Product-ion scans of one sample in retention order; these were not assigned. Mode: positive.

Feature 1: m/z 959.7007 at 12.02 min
133.087 8
165.091 6
175.146 4
177.113 5
179.109 6
245.230 6
263.236 15
264.241 5
307.263 100
308.266 23
309.277 7
443.386 7
516.440 15
677.453 6
818.078 6
955.667 8
955.996 6
956.329 7
956.664 5
959.709 73

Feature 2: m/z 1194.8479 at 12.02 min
133.083 6
245.223 7
263.237 21
307.262 100
308.266 31
309.277 4
351.288 7
1183.745 4
1194.861 80

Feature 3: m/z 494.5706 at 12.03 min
494.565 100

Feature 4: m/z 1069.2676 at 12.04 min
133.087 14
177.114 7
245.225 7
263.238 18
264.241 4
283.260 4
307.262 100
308.266 18
309.275 10
614.382 5
921.518 12
922.520 5
1066.779 6
1069.265 79

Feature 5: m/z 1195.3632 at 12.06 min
133.085 4
245.222 6
263.238 20
307.263 100
308.267 21
341.229 5
1183.757 7
1191.821 4
1193.348 4
1193.837 36
1195.368 92

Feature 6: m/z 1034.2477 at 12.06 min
133.087 19
177.111 9
245.226 10
263.234 15
264.243 5
307.262 100
308.267 21
309.278 8
877.493 8
1030.049 5
1030.385 5
1030.720 8
1031.245 4
1031.731 7
1032.258 4
1032.726 5
1034.245 51

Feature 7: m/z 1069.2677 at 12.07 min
133.087 11
177.114 4
245.226 10
263.237 17
283.261 8
307.262 100
308.266 24
309.276 7
325.273 4
614.397 4
921.524 9
922.529 5
1069.263 94

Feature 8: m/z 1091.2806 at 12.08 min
95.087 5
133.088 11
177.111 6
245.227 5
263.238 15
264.240 8
307.263 100
308.267 20
309.278 8
965.551 5
1087.071 5
1087.404 8
1087.749 12
1088.077 7
1088.420 10
1088.725 6
1089.327 4
1091.280 51

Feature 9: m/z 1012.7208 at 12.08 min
133.085 11
177.113 6
239.148 6
245.225 10
263.237 12
289.252 7
307.262 100
308.266 23
309.274 11
833.473 5
1009.215 4
1009.704 11
1010.031 15
1010.357 14
1010.701 10
1011.035 4
1012.731 26

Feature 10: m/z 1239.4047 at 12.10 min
133.086 12
177.113 5
195.122 5
239.147 5
245.227 7
263.237 15
264.241 3
281.248 4
307.264 80
308.268 18
309.275 6
327.200 4
1007.645 4
1236.410 4
1237.869 21
1239.397 100

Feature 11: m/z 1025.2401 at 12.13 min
133.087 9
166.089 5
177.113 4
245.227 10
263.237 16
307.263 91
308.265 16
309.276 7
833.472 9
1023.701 4
1025.241 100

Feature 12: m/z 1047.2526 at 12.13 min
89.061 5
133.087 8
166.091 4
177.111 6
210.112 3
245.224 8
263.239 19
264.239 4
281.252 4
307.264 81
308.266 20
309.278 7
325.280 4
351.283 3
592.384 4
603.371 5
877.496 12
878.511 8
1043.383 16
1043.716 19
1044.052 15
1044.390 15
1044.721 12
1045.051 6
1045.388 3
1047.254 100

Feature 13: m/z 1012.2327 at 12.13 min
89.059 6
133.085 10
165.094 4
177.109 6
239.147 6
245.226 5
263.236 20
283.175 4
307.263 100
308.266 21
309.276 11
833.480 7
1008.721 5
1009.698 9
1010.032 10
1010.358 10
1010.694 11
1012.232 43

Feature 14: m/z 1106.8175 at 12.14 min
133.088 8
163.148 4
177.114 5
195.123 4
245.224 8
263.238 17
307.262 100
308.265 27
309.279 8
1039.582 6
1102.767 9
1103.091 11
1103.436 12
1103.771 17
1104.291 17
1104.788 18
1105.297 10
1106.802 71

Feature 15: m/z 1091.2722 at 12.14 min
97.102 4
133.084 12
144.070 5
147.119 4
245.231 5
263.236 25
281.245 4
307.264 100
308.269 22
309.276 8
311.293 5
965.555 5
1087.426 13
1087.745 20
1088.079 21
1088.422 12
1088.752 9
1089.088 5
1091.279 55

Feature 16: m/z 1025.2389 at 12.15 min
133.087 8
144.076 4
177.112 5
239.150 4
245.226 10
263.237 15
283.173 3
289.253 3
307.262 77
308.267 20
309.280 9
311.300 5
325.276 4
581.348 3
833.476 13
834.478 6
877.508 5
1021.394 4
1021.724 3
1023.219 3
1025.242 100

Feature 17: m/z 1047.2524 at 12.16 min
133.086 8
177.113 6
245.224 6
263.236 16
265.251 4
289.247 4
307.263 87
308.267 20
309.275 6
325.274 5
592.376 4
592.890 5
877.506 9
878.511 5
1043.038 4
1043.383 12
1043.722 17
1044.044 15
1044.402 11
1044.726 11
1045.056 5
1045.714 4
1047.251 100

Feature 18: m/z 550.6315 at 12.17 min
254.279 5
282.316 13
283.321 5
464.522 5
550.630 100

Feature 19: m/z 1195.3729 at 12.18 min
133.087 8
245.228 5
263.237 13
264.241 4
307.263 100
308.266 24
309.274 6
341.232 4
351.285 4
1183.749 6
1184.752 5
1192.342 5
1192.856 4
1193.352 4
1193.834 29
1195.367 87

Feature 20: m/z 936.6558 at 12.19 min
89.065 5
123.119 8
133.086 9
165.086 5
165.126 5
166.092 6
177.114 7
179.143 5
239.151 7
245.226 7
263.235 18
307.264 100
308.268 15
309.276 6
351.291 6
494.274 4
810.493 5
810.993 8
932.656 6
936.660 72

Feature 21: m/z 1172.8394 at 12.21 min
133.085 11
177.112 6
195.122 5
245.226 10
263.237 27
264.235 4
307.263 100
308.267 24
919.599 4
1051.667 6
1170.827 6
1172.844 100

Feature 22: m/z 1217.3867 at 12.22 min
133.087 9
195.123 6
239.149 8
245.224 7
263.236 17
289.252 6
307.264 100
308.265 21
309.274 6
1215.845 39
1217.380 92

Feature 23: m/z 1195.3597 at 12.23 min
133.086 5
245.226 11
263.236 14
281.247 4
307.263 100
308.267 20
309.277 7
351.286 6
385.263 4
1183.747 9
1184.750 7
1192.846 4
1193.835 36
1195.366 98

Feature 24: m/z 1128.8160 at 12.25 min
133.083 8
177.112 9
245.228 16
263.236 19
281.245 4
307.263 100
308.265 21
309.281 6
351.284 5
695.445 4
1007.641 5
1083.618 4
1125.793 5
1126.800 12
1127.303 18
1128.814 78

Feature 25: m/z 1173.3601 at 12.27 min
89.061 3
133.087 10
175.149 3
177.111 6
195.123 3
239.147 3
245.224 10
263.239 23
264.240 4
307.263 76
308.269 17
309.277 5
351.284 4
369.300 6
739.475 4
1051.669 5
1170.332 4
1170.462 3
1170.778 3
1170.840 7
1171.318 4
1171.683 5
1171.821 59
1173.354 100

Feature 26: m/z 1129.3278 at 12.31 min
95.086 5
133.087 9
151.112 4
177.110 6
245.228 9
263.238 20
264.244 4
307.263 100
308.268 29
309.277 11
311.295 4
377.268 4
1125.808 6
1126.297 9
1126.802 8
1127.305 12
1127.799 61
1129.325 84

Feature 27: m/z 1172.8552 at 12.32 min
133.088 6
177.109 5
189.168 4
239.148 4
245.229 11
263.236 16
264.240 8
283.177 5
307.264 100
308.266 21
309.272 7
1051.682 6
1052.633 4
1170.853 5
1171.339 5
1172.847 92

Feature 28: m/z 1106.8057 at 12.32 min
123.116 4
133.087 12
177.112 5
245.228 10
263.234 16
307.264 100
308.268 24
309.274 6
311.291 4
673.423 6
1102.751 8
1103.091 9
1103.412 7
1103.778 26
1104.101 5
1104.303 15
1104.437 5
1104.785 17
1105.300 15
1106.798 73

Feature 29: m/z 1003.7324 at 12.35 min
89.061 4
133.088 5
166.092 4
177.108 5
245.224 6
263.237 12
307.262 90
308.267 21
309.277 10
548.855 4
629.505 4
789.454 11
790.449 9
833.449 4
999.359 4
999.689 11
1000.028 18
1000.366 16
1000.700 8
1001.032 6
1001.362 5
1001.717 7
1003.729 100

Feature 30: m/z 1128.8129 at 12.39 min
95.087 4
97.103 5
133.087 8
245.226 7
263.235 17
264.238 5
307.263 100
308.267 20
309.273 8
325.270 5
1007.640 6
1008.663 6
1125.836 5
1126.801 14
1127.303 12
1128.821 66

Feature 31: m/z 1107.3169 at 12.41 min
133.086 12
245.227 11
263.236 13
264.244 5
277.264 4
307.263 100
308.269 26
309.278 6
311.293 6
919.596 4
1103.082 5
1103.410 4
1103.779 18
1104.291 14
1104.794 16
1105.282 13
1105.785 64
1107.308 73

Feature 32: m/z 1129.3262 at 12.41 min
133.087 9
161.133 5
177.115 4
245.225 8
263.231 15
307.262 100
308.268 21
309.275 11
325.275 5
695.941 5
1007.658 7
1125.787 4
1126.308 5
1126.812 10
1127.304 12
1127.796 54
1129.331 57

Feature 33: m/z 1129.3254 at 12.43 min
89.060 4
133.085 8
144.076 4
177.115 5
245.226 13
263.237 21
307.263 99
308.267 32
309.280 11
311.293 8
1007.639 5
1125.811 5
1126.306 6
1126.426 6
1126.812 13
1127.309 9
1127.799 56
1129.329 100

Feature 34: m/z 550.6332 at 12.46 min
226.252 6
254.286 18
550.628 100

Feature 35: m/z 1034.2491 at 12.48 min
133.085 14
147.118 5
245.226 8
263.238 27
264.239 6
307.222 11
307.264 100
308.266 35
309.272 10
877.510 7
1030.034 11
1030.745 9
1031.237 15
1031.744 10
1032.229 9
1032.734 21
1034.243 86

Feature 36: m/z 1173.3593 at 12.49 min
89.060 4
133.085 8
177.112 6
195.122 5
245.225 13
263.236 17
264.245 4
307.264 98
308.265 17
309.280 5
351.292 5
1170.370 5
1170.846 6
1171.341 6
1171.825 40
1173.352 100

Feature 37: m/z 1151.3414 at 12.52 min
123.118 5
137.136 4
177.113 5
245.227 15
263.235 30
264.239 5
307.217 4
307.264 100
308.270 24
1007.651 5
1008.670 4
1051.653 5
1051.713 7
1147.807 4
1148.312 8
1148.819 6
1149.318 10
1149.816 59
1151.339 93

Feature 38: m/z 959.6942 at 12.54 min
133.082 7
165.091 6
166.093 5
175.148 5
177.118 7
179.109 6
263.237 10
307.264 100
308.266 21
309.270 8
443.389 8
516.440 20
517.436 6
956.028 6
956.346 13
956.674 7
957.330 5
957.664 7
959.707 58

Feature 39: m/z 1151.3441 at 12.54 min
111.118 5
133.085 5
195.124 6
245.200 4
245.227 14
263.238 17
307.264 100
308.268 12
309.275 9
351.292 4
717.961 5
1007.650 5
1051.671 5
1147.807 5
1148.325 6
1148.824 10
1149.320 14
1149.812 44
1151.341 87

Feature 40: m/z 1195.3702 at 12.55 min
133.087 5
245.226 5
263.238 13
307.263 100
308.266 19
309.272 6
363.245 5
745.507 5
1183.747 9
1184.754 6
1192.843 5
1193.839 22
1195.368 92

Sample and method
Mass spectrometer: maXis
Method: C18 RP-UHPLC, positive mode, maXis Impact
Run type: blank
Dataset: GFOP - Food - Plate8 normalLQ
